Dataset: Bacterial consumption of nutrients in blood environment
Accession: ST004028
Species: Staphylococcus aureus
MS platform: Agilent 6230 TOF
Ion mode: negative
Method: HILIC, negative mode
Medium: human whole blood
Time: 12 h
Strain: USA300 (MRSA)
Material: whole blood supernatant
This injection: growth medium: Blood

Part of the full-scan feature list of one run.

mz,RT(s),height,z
220.949,637,1.4e4,-
626.792,637,9.5e3,-
217.015,637,7.4e3,-
496.306,637,6.3e3,-
213.940,639,2.6e4,-
517.256,640,7.7e3,-
628.791,642,6.4e3,-
211.080,643,6.7e3,-
162.944,643,6.5e3,-
644.769,643,6.1e3,-
298.151,644,1.1e4,-
256.954,644,7.4e3,-
188.915,644,7.2e3,-
196.025,644,6.6e3,-
155.049,644,6.1e3,-
340.864,644,6.0e3,-
182.027,645,9.1e3,-
160.953,645,6.4e3,-
239.016,646,2.0e4,-
266.935,646,1.5e4,-
286.029,646,9.6e3,-
260.997,646,8.9e3,-
334.928,646,6.3e3,-
223.045,647,1.4e4,-
539.140,647,1.1e4,-
214.956,647,5.9e3,-
250.129,648,8.9e3,-
638.819,648,7.0e3,-
580.313,648,6.4e3,-
366.138,649,1.5e4,-
265.941,649,9.7e3,-
362.942,649,5.9e3,-
321.081,650,3.4e4,1
480.133,650,9.1e3,-
207.087,650,6.2e3,-
253.091,652,7.5e3,-
662.818,653,6.4e3,-
254.904,654,1.4e4,-
90.128,654,1.2e4,-
157.009,654,7.9e3,-
